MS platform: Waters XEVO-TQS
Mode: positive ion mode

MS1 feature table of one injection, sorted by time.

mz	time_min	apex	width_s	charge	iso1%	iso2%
571.347	9.69	2.2e7	26	-	-	-
571.539	9.69	2.1e7	20	-	-	-
571.283	9.69	2.1e7	22	-	-	-
571.155	9.69	2.1e7	15	-	-	-
571.219	9.69	2.1e7	20	-	-	-
569.875	9.69	2.0e7	17	-	-	-
571.027	9.69	1.9e7	22	-	-	-
569.939	9.70	2.8e7	33	-	-	-
570.963	9.70	2.1e7	16	-	-	-
570.899	9.72	2.2e7	28	-	-	-
571.475	9.72	2.1e7	28	-	-	-
571.411	9.72	2.1e7	21	-	-	-
571.603	9.72	1.9e7	15	-	-	-
571.091	9.72	1.9e7	22	-	-	-
571.667	9.72	1.7e7	10	-	-	-
761.579	9.72	1.5e7	9	-	-	-
570.835	9.74	2.5e7	29	-	-	-
761.835	9.79	1.4e7	11	-	-	-
761.515	9.87	1.5e7	14	-	-	-
798.959	9.89	1.4e7	8	-	-	-
687.459	9.90	1.8e7	24	-	-	-
687.779	9.92	1.5e7	13	-	-	-
683.298	9.94	1.9e7	38	-	-	-
687.523	9.94	1.6e7	10	-	-	-
687.395	9.98	1.8e7	29	-	-	-
687.203	9.99	2.4e7	172	-	-	-
362.730	10.01	1.6e7	9	-	-	-
835.378	10.09	2.0e7	21	-	-	-
835.506	10.09	1.7e7	16	-	-	-
796.591	10.14	1.9e7	15	-	-	-
240.522	10.14	1.7e7	16	-	-	-
613.209	10.14	1.7e7	19	-	-	-
796.335	10.16	2.0e7	17	-	-	-
796.463	10.16	1.9e7	20	-	-	-
796.655	10.16	1.6e7	10	-	-	-
537.677	10.19	1.7e7	4	-	-	-
537.805	10.19	1.6e7	8	-	-	-
613.145	10.21	2.0e7	157	-	-	-
796.399	10.21	1.9e7	21	-	-	-
796.271	10.21	1.8e7	16	-	-	-
687.331	10.23	1.9e7	47	-	-	-
796.207	10.25	2.1e7	19	-	-	-
796.527	10.25	2.0e7	20	-	-	-
796.079	10.25	1.9e7	11	-	-	-
822.385	10.25	1.8e7	9	-	-	-
541.902	10.25	1.7e7	8	-	-	-
822.449	10.27	1.9e7	10	-	-	-
810.416	10.27	1.9e7	7	-	-	-
761.259	10.27	1.8e7	14	-	-	-
822.577	10.27	1.7e7	9	-	-	-
612.441	10.32	2.8e7	199	-	-	-
810.352	10.32	1.9e7	10	-	-	-
537.229	10.34	2.5e7	163	-	-	-
402.163	10.34	1.8e7	10	-	-	-
537.934	10.34	1.8e7	8	-	-	-
810.480	10.36	1.8e7	15	-	-	-
810.160	10.36	1.7e7	14	-	-	-
267.922	10.36	1.7e7	12	-	-	-
810.544	10.36	1.6e7	12	-	-	-
537.549	10.40	1.9e7	35	-	-	-
268.050	10.40	1.8e7	27	-	-	-
612.889	10.41	2.2e7	173	-	-	-
612.761	10.41	2.2e7	167	-	-	-
542.606	10.43	1.9e7	74	-	-	-
537.485	10.47	2.0e7	115	-	-	-
460.159	10.49	1.5e7	9	-	-	-
538.254	10.52	1.6e7	9	-	-	-
612.569	10.54	2.3e7	158	-	-	-
268.178	10.58	2.1e7	36	-	-	-
687.331	10.58	1.8e7	36	-	-	-
402.163	10.58	1.6e7	10	-	-	-
538.061	10.60	2.1e7	108	-	-	-
538.126	10.60	1.9e7	111	-	-	-
612.505	10.61	2.6e7	213	-	-	-
536.525	10.61	2.5e7	178	-	-	-
537.805	10.61	2.0e7	108	-	-	-
538.190	10.61	1.7e7	19	-	-	-
268.370	10.63	1.6e7	13	-	-	-
613.273	10.67	1.8e7	17	-	-	-
460.608	10.69	1.6e7	8	-	-	-
537.421	10.72	2.1e7	116	-	-	-
541.966	10.72	1.9e7	144	-	-	-
541.902	10.74	1.8e7	23	-	-	-
334.756	10.74	1.7e7	34	-	-	-
402.099	10.74	1.7e7	17	-	-	-
761.195	10.76	1.7e7	8	-	-	-
612.633	10.80	2.2e7	184	-	-	-
326.369	10.80	1.5e7	7	-	-	-
761.259	10.83	1.5e7	13	-	-	-
457.663	10.85	1.8e7	13	-	-	-
613.081	10.87	2.2e7	162	-	-	-
268.114	10.87	1.7e7	40	-	-	-
402.355	10.87	1.7e7	28	-	-	-
834.610	10.87	1.7e7	19	-	-	-
536.845	10.89	2.8e7	154	-	-	-
612.953	10.89	2.1e7	162	-	-	-
536.589	10.91	2.6e7	158	-	-	-
535.437	10.91	2.6e7	204	-	-	-
536.717	10.91	2.5e7	164	-	-	-
537.998	10.91	2.1e7	104	-	-	-
537.677	10.91	1.9e7	106	-	-	-
612.825	10.92	2.3e7	162	-	-	-
402.163	10.92	1.7e7	70	-	-	-
570.771	10.92	1.6e7	22	-	-	-
536.781	10.94	2.7e7	165	-	-	-
537.165	10.94	2.6e7	158	-	-	-
613.017	10.96	2.1e7	180	-	-	-
537.869	10.96	2.0e7	110	-	-	-
612.697	10.98	2.2e7	170	-	-	-
537.742	11.01	2.1e7	117	-	-	-
537.934	11.01	1.9e7	101	-	-	-
268.050	11.03	2.0e7	15	-	-	-
537.357	11.05	2.1e7	122	-	-	-
239.754	11.07	1.6e7	7	-	-	-
537.293	11.11	2.3e7	143	-	-	-
538.190	11.12	1.8e7	70	-	-	-
536.653	11.14	2.6e7	153	-	-	-
538.254	11.14	1.8e7	31	-	-	-
613.273	11.16	2.0e7	26	-	-	-
268.178	11.16	1.6e7	57	-	-	-
536.973	11.20	2.6e7	154	-	-	-
613.209	11.20	1.9e7	103	-	-	-
268.434	11.23	1.5e7	10	-	-	-
536.909	11.25	2.8e7	169	-	-	-
537.549	11.25	2.0e7	86	-	-	-
268.306	11.25	1.8e7	31	-	-	-
401.971	11.31	1.5e7	7	-	-	-
326.177	11.32	1.7e7	21	-	-	-
761.003	11.34	1.5e7	7	-	-	-
570.771	11.36	1.7e7	12	-	-	-
761.067	11.36	1.6e7	17	-	-	-
487.941	11.36	1.5e7	15	-	-	-
535.373	11.38	1.7e7	13	-	-	-
326.241	11.38	1.7e7	11	-	-	-
402.291	11.40	1.7e7	31	-	-	-
542.606	11.41	1.6e7	7	-	-	-
460.608	11.41	1.6e7	19	-	-	-
541.902	11.43	1.6e7	20	-	-	-
761.003	11.47	1.5e7	14	-	-	-
402.099	11.51	1.5e7	29	-	-	-
570.003	11.52	1.6e7	36	-	-	-
457.663	11.56	1.9e7	10	-	-	-
538.254	11.58	1.6e7	25	-	-	-
609.305	11.58	1.3e7	14	-	-	-
402.419	11.63	1.8e7	19	-	-	-
268.370	11.63	1.5e7	22	-	-	-
613.337	11.67	1.5e7	19	-	-	-
485.700	11.67	1.5e7	27	-	-	-
239.754	11.71	1.7e7	113	-	-	-
326.305	11.71	1.6e7	26	-	-	-
267.986	11.76	1.5e7	35	-	-	-
488.005	11.76	1.3e7	7	-	-	-
761.067	11.85	1.3e7	9	-	-	-
402.035	11.91	1.5e7	13	-	-	-
402.548	11.91	1.4e7	9	-	-	-
325.985	11.91	1.3e7	13	-	-	-
326.498	11.92	1.4e7	13	-	-	-
761.003	11.94	1.3e7	12	-	-	-
687.267	11.96	1.5e7	31	-	-	-
401.971	11.98	1.4e7	16	-	-	-
268.434	12.03	1.4e7	19	-	-	-
267.922	12.03	1.2e7	9	-	-	-
834.226	12.09	1.5e7	14	-	-	-
488.005	12.13	1.3e7	10	-	-	-
402.035	12.16	1.4e7	8	-	-	-
267.922	12.25	1.2e7	8	-	-	-
326.498	12.27	1.5e7	9	-	-	-
613.209	12.27	1.3e7	15	-	-	-
402.483	12.29	1.6e7	36	-	-	-
326.561	12.31	1.3e7	9	-	-	-
834.226	12.33	1.5e7	10	-	-	-
542.670	12.38	1.6e7	19	-	-	-
485.700	12.49	1.7e7	56	-	-	-
541.902	12.49	1.5e7	72	-	-	-
570.771	12.51	1.4e7	40	-	-	-
761.067	12.51	1.3e7	30	-	-	-
571.219	12.54	1.3e7	8	-	-	-
612.825	12.62	1.5e7	7	-	-	-
402.483	12.62	1.4e7	23	-	-	-
516.746	12.65	1.4e7	16	-	-	-
402.548	12.67	1.4e7	7	-	-	-
761.003	12.69	1.6e7	36	-	-	-
834.226	12.71	1.6e7	118	-	-	-
139.497	12.71	1.6e7	10	-	-	-
761.067	12.71	1.4e7	13	-	-	-
570.771	12.73	1.6e7	31	-	-	-
542.670	12.74	1.4e7	9	-	-	-
268.434	12.76	1.7e7	34	-	-	-
834.354	12.76	1.6e7	37	-	-	-
612.761	12.76	1.4e7	9	-	-	-
401.971	12.76	1.3e7	36	-	-	-
362.794	12.78	1.4e7	7	-	-	-
760.683	12.87	1.5e7	67	-	-	-
326.049	12.89	1.5e7	70	-	-	-
612.569	12.91	1.5e7	35	-	-	-
542.670	12.93	1.3e7	10	-	-	-
760.939	12.94	1.6e7	96	-	-	-
402.035	12.94	1.5e7	36	-	-	-
687.203	12.96	1.5e7	15	-	-	-
268.498	13.00	1.5e7	7	-	-	-
362.794	13.02	1.4e7	7	-	-	-
460.608	13.04	1.5e7	21	-	-	-
326.561	13.05	1.6e7	79	-	-	-
181.239	13.05	1.3e7	12	-	-	-
401.971	13.13	1.2e7	5	-	-	-
267.986	13.16	1.6e7	47	-	-	-
687.203	13.16	1.5e7	26	-	-	-
326.626	13.16	1.3e7	14	-	-	-
402.483	13.18	1.6e7	22	-	-	-
305.692	13.18	1.3e7	23	-	-	-
612.633	13.18	1.3e7	11	-	-	-
516.746	13.20	1.5e7	23	-	-	-
488.261	13.20	1.3e7	15	-	-	-
180.855	13.22	1.6e7	31	-	-	-
460.672	13.22	1.3e7	11	-	-	-
831.346	13.22	1.2e7	7	-	-	-
181.111	13.25	1.8e7	88	-	-	-
487.941	13.25	1.5e7	97	-	-	-
388.720	13.25	1.3e7	8	-	-	-
834.290	13.27	1.4e7	64	-	-	-
761.067	13.29	1.4e7	19	-	-	-
761.003	13.33	1.4e7	29	-	-	-
542.670	13.33	1.4e7	38	-	-	-
761.131	13.33	1.3e7	12	-	-	-
349.159	13.33	1.3e7	8	-	-	-
485.700	13.36	1.7e7	28	-	-	-
488.389	13.40	1.3e7	12	-	-	-
460.608	13.42	1.6e7	32	-	-	-
181.239	13.49	1.4e7	12	-	-	-
570.835	13.49	1.2e7	10	-	-	-
687.075	13.51	1.7e7	106	-	-	-
488.005	13.53	1.5e7	17	-	-	-
180.855	13.56	1.5e7	32	-	-	-
541.902	13.60	1.5e7	44	-	-	-
267.922	13.60	1.5e7	36	-	-	-
268.498	13.71	1.4e7	22	-	-	-
181.047	13.76	1.6e7	105	-	-	-
488.389	13.76	1.4e7	9	-	-	-
140.329	13.80	2.0e7	126	-	-	-
139.497	13.82	2.0e7	110	-	-	-
402.548	13.82	1.6e7	15	-	-	-
536.397	13.82	1.4e7	10	-	-	-
687.203	13.82	1.4e7	13	-	-	-
516.746	13.84	1.3e7	13	-	-	-
401.907	13.84	1.3e7	21	-	-	-
460.672	13.85	1.4e7	11	-	-	-
612.505	13.87	1.4e7	14	-	-	-
180.791	13.96	1.5e7	63	-	-	-
326.561	13.98	1.6e7	14	-	-	-
570.771	13.98	1.4e7	37	-	-	-
571.283	13.98	1.3e7	11	-	-	-
181.239	14.00	1.4e7	28	-	-	-
460.608	14.02	1.5e7	15	-	-	-
687.203	14.02	1.4e7	31	-	-	-
388.720	14.02	1.3e7	15	-	-	-
485.700	14.04	1.7e7	25	-	-	-
181.175	14.04	1.6e7	75	-	-	-
570.835	14.06	1.4e7	9	-	-	-
240.586	14.06	1.3e7	8	-	-	-
362.794	14.13	1.5e7	23	-	-	-
349.031	14.15	1.3e7	14	-	-	-
305.692	14.15	1.3e7	13	-	-	-
348.967	14.15	1.2e7	5	-	-	-
268.498	14.18	1.5e7	9	-	-	-
612.441	14.18	1.4e7	31	-	-	-
761.067	14.20	1.4e7	48	-	-	-
488.389	14.22	1.3e7	8	-	-	-
834.290	14.26	1.5e7	35	-	-	-
457.663	14.27	1.8e7	29	-	-	-
516.746	14.31	1.5e7	54	-	-	-
571.411	14.31	1.3e7	10	-	-	-
401.907	14.31	1.3e7	16	-	-	-
834.418	14.35	1.3e7	12	-	-	-
571.347	14.35	1.3e7	15	-	-	-
612.633	14.35	1.3e7	5	-	-	-
305.692	14.36	1.3e7	10	-	-	-
267.858	14.38	1.3e7	17	-	-	-
180.855	14.42	1.3e7	17	-	-	-
349.095	14.44	1.3e7	12	-	-	-
760.939	14.47	1.4e7	20	-	-	-
569.939	14.47	1.3e7	15	-	-	-
181.111	14.49	1.3e7	8	-	-	-
349.031	14.53	1.3e7	15	-	-	-
761.067	14.55	1.3e7	25	-	-	-
834.290	14.55	1.3e7	7	-	-	-
834.354	14.56	1.4e7	16	-	-	-
181.175	14.56	1.3e7	19	-	-	-
488.005	14.58	1.4e7	19	-	-	-
401.907	14.58	1.4e7	16	-	-	-
401.843	14.58	1.3e7	4	-	-	-
457.663	14.60	1.6e7	8	-	-	-
402.548	14.60	1.3e7	8	-	-	-
488.325	14.64	1.3e7	11	-	-	-
349.223	14.66	1.4e7	10	-	-	-
569.939	14.67	1.3e7	10	-	-	-
180.855	14.69	1.4e7	20	-	-	-
834.354	14.73	1.4e7	5	-	-	-
348.967	14.73	1.3e7	12	-	-	-
488.133	14.73	1.2e7	7	-	-	-
834.290	14.75	1.3e7	10	-	-	-
267.858	14.75	1.2e7	11	-	-	-
460.672	14.78	1.2e7	12	-	-	-
570.707	14.80	1.6e7	37	-	-	-
181.111	14.80	1.3e7	4	-	-	-
541.838	14.84	1.2e7	7	-	-	-
